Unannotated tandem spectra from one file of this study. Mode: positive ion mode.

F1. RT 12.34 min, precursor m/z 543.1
m/z (Th)	int
363.1	21.1
381.1	100.0

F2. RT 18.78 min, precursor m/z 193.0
m/z (Th)	int
146.9	6.7
174.8	100.0

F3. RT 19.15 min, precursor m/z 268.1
m/z (Th)	int
135.9	100.0

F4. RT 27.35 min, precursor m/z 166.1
m/z (Th)	int
119.9	100.0
148.9	4.5

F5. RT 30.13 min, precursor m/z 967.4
m/z (Th)	int
591.3	7.9
967.4	100.0

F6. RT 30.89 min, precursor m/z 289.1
m/z (Th)	int
122.9	14.1
126.9	6.0
134.9	75.7
139.0	45.6
151.0	42.4
162.9	38.5
179.1	9.5
259.1	14.4
261.1	100.0
271.1	50.6

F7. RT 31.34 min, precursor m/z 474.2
m/z (Th)	int
194.9	4.1
282.0	1.1
327.1	100.0
345.2	18.0
428.2	1.4
456.3	10.9

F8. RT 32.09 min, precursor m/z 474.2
m/z (Th)	int
194.9	3.1
282.1	1.4
327.1	100.0
345.2	18.7
428.1	1.2
430.4	1.3
456.2	12.6

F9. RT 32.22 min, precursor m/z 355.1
m/z (Th)	int
144.9	4.1
162.9	100.0

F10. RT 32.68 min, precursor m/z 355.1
m/z (Th)	int
145.0	3.6
162.9	100.0

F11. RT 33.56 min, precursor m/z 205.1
m/z (Th)	int
188.0	100.0

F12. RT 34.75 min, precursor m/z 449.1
m/z (Th)	int
287.1	100.0

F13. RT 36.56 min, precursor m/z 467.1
m/z (Th)	int
136.9	4.3
287.2	4.1
305.1	100.0
329.2	3.8
347.1	2.3
371.0	4.4
412.9	1.3
431.1	10.5
446.1	1.2
449.2	59.8

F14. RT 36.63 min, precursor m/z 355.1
m/z (Th)	int
144.9	3.8
162.9	100.0

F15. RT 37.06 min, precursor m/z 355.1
m/z (Th)	int
117.0	1.0
145.0	3.2
162.9	100.0

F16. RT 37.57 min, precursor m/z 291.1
m/z (Th)	int
122.9	96.8
139.0	100.0
146.9	9.8
150.9	25.3
165.0	47.4
169.0	3.1
249.1	1.3
273.1	14.5

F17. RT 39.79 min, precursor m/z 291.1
m/z (Th)	int
122.9	95.2
138.9	100.0
147.0	8.6
150.9	23.5
164.9	48.1
168.9	3.0
249.0	1.3
273.0	19.2

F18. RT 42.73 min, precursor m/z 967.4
m/z (Th)	int
497.3	0.7
551.4	1.8
755.9	4.3
967.4	100.0

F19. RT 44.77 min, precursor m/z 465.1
m/z (Th)	int
303.1	100.0

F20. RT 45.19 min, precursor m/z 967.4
m/z (Th)	int
513.8	0.6
621.6	2.1
636.6	2.8
768.6	0.6
786.3	1.2
934.3	2.8
945.4	1.1
948.5	0.7
967.4	100.0

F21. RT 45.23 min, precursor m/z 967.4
m/z (Th)	int
573.4	1.1
657.3	1.5
658.4	0.6
696.4	3.7
804.4	4.4
843.4	1.0
919.9	3.7
930.8	1.0
967.4	100.0

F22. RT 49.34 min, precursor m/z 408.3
m/z (Th)	int
119.1	2.0
133.0	5.1
135.1	1.2
137.2	1.8
161.1	23.9
179.0	54.0
197.0	48.2
214.9	100.0
301.7	1.2
327.2	1.5

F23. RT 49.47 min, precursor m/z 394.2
m/z (Th)	int
161.0	4.1
179.1	11.6
197.0	19.7
215.0	100.0
347.9	1.8
363.8	1.6
370.8	3.5
376.5	16.5
377.1	3.6
379.5	3.6

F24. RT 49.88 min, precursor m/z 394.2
m/z (Th)	int
118.9	1.7
161.1	9.4
179.1	27.6
197.1	31.2
214.9	100.0
376.1	7.1
376.9	18.4

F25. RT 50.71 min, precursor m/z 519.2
m/z (Th)	int
174.2	20.8
282.4	28.2
338.5	37.9
357.1	27.9
385.1	28.6
408.2	21.2
473.5	28.3
500.2	42.5
501.2	100.0
502.9	18.8

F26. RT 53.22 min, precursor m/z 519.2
m/z (Th)	int
178.9	21.5
291.2	27.6
308.1	25.6
440.9	19.9
453.0	42.3
465.2	41.0
471.1	29.2
473.2	26.2
500.3	31.8
501.2	100.0

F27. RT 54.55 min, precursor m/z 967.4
m/z (Th)	int
656.5	9.3
800.2	53.5
918.3	46.3
921.1	29.4
967.4	100.0

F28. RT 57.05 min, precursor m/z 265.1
m/z (Th)	int
178.1	4.9
189.0	12.4
201.1	5.1
203.1	5.2
219.0	9.7
229.2	6.0
237.3	6.7
247.1	100.0
248.0	9.7
255.5	7.0

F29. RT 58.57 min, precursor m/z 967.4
m/z (Th)	int
819.7	45.8
967.4	100.0

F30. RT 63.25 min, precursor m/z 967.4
m/z (Th)	int
813.7	13.5
866.4	2.8
948.6	7.0
967.4	100.0

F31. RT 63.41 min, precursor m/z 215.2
m/z (Th)	int
96.8	1.5
100.8	2.8
109.0	1.5
131.0	1.5
155.1	3.2
172.8	1.6
179.0	8.3
187.1	2.3
193.9	3.0
197.1	100.0

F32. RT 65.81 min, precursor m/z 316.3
m/z (Th)	int
108.9	2.7
233.3	2.4
242.3	2.4
250.3	2.9
251.3	3.2
262.3	6.8
263.3	4.0
268.4	2.6
280.3	75.2
298.3	100.0

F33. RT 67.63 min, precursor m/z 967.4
m/z (Th)	int
675.4	6.6
918.9	22.4
967.4	100.0

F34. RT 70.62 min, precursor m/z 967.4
m/z (Th)	int
910.4	4.1
912.4	23.3
940.7	11.0
967.4	100.0

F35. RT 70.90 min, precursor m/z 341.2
m/z (Th)	int
121.0	3.6
135.1	3.6
146.8	2.4
149.0	3.2
161.0	2.9
211.0	2.3
247.3	2.4
299.2	3.1
305.3	5.1
323.2	100.0

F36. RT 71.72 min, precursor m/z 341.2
m/z (Th)	int
120.9	3.0
135.0	4.3
147.0	3.1
149.0	3.1
173.0	2.4
175.0	2.5
247.2	6.7
281.3	2.8
305.3	2.8
323.2	100.0

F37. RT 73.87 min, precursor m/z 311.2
m/z (Th)	int
98.6	3.1
139.0	3.6
211.3	9.6
237.1	3.4
249.4	3.9
253.3	4.4
257.5	3.1
275.2	11.4
283.0	4.8
293.2	100.0

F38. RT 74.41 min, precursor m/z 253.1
m/z (Th)	int
129.0	11.4
151.0	100.0
151.9	15.2
206.1	20.4
218.0	10.4
225.2	10.1
235.3	15.2
236.1	31.1
238.0	13.7
253.1	59.4

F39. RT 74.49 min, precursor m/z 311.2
m/z (Th)	int
154.9	2.9
211.1	3.5
237.1	24.5
251.3	2.7
253.1	6.1
254.4	2.1
255.1	16.2
269.0	5.0
275.3	10.2
293.2	100.0

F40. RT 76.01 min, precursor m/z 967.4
m/z (Th)	int
438.1	8.5
614.5	15.8
967.4	100.0

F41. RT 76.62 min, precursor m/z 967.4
m/z (Th)	int
349.2	8.4
642.8	10.0
860.3	3.4
967.4	100.0

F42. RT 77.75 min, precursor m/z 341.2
m/z (Th)	int
109.0	2.6
120.9	2.2
134.9	2.8
147.0	2.5
149.1	1.9
161.0	2.0
183.1	2.0
247.2	3.3
305.3	4.3
323.2	100.0

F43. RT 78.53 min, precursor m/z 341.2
m/z (Th)	int
120.9	3.3
135.1	4.3
137.0	2.1
147.0	3.0
149.0	2.0
151.0	1.8
245.0	2.7
247.1	2.4
305.3	2.0
323.2	100.0

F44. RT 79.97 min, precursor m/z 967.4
m/z (Th)	int
967.4	100.0

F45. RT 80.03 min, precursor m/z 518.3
m/z (Th)	int
184.0	100.0
500.4	50.8

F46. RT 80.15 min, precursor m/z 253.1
m/z (Th)	int
127.0	17.8
151.0	61.4
197.1	12.9
206.9	15.2
211.2	11.0
217.1	17.7
224.0	19.0
225.2	22.5
235.1	100.0
253.1	30.3

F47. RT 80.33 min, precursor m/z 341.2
m/z (Th)	int
121.0	2.0
135.0	3.1
147.0	2.5
149.0	2.8
175.1	1.7
217.0	1.9
245.3	1.8
247.2	3.7
305.2	3.3
323.2	100.0

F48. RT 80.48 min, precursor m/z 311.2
m/z (Th)	int
154.9	3.1
168.9	6.2
197.0	3.6
223.1	3.0
251.2	4.3
253.3	11.8
267.3	3.4
269.2	3.4
275.4	18.2
293.2	100.0

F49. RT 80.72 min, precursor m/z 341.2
m/z (Th)	int
108.9	2.7
121.0	3.6
135.1	3.2
146.9	2.5
161.1	2.7
203.1	1.9
217.3	2.1
247.2	3.9
305.2	2.4
323.2	100.0

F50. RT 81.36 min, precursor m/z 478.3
m/z (Th)	int
155.0	1.6
245.2	2.9
263.2	6.6
306.4	2.1
319.2	1.2
337.3	92.9
417.2	6.5
460.2	100.0

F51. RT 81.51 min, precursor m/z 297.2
m/z (Th)	int
109.0	3.6
122.9	2.3
138.9	3.8
197.0	5.3
237.2	4.8
239.1	11.2
243.3	2.5
261.0	7.4
279.2	100.0
288.2	3.0

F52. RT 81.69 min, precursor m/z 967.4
m/z (Th)	int
917.6	20.8
967.4	100.0

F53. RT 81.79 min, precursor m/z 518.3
m/z (Th)	int
184.0	39.8
500.5	100.0

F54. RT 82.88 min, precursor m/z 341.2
m/z (Th)	int
109.0	2.4
121.0	3.1
123.0	2.0
135.0	3.4
147.0	4.6
161.0	1.9
174.9	2.5
247.3	4.8
305.4	2.0
323.2	100.0

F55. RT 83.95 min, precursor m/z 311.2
m/z (Th)	int
95.0	3.4
192.9	3.6
211.1	6.8
225.0	4.0
235.3	5.1
251.0	4.1
253.0	5.6
269.3	4.2
275.3	23.4
293.2	100.0

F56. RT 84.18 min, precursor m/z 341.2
m/z (Th)	int
107.0	2.3
121.0	4.2
135.0	6.8
143.0	2.7
149.2	2.8
217.1	4.7
231.1	3.5
247.2	6.0
305.4	4.1
323.2	100.0

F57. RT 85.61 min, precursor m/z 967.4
m/z (Th)	int
385.5	4.5
892.6	10.3
939.5	16.3
944.7	21.2
967.4	100.0

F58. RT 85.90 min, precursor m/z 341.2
m/z (Th)	int
107.0	2.6
120.9	6.0
135.0	3.5
149.0	2.2
156.9	2.3
245.2	4.2
247.2	8.0
299.3	2.1
305.3	2.9
323.2	100.0

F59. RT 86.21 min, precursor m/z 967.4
m/z (Th)	int
532.8	20.6
850.4	3.8
967.4	100.0

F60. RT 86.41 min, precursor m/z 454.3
m/z (Th)	int
282.3	2.8
313.3	80.7
393.3	9.3
436.2	100.0

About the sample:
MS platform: LTQ-FT
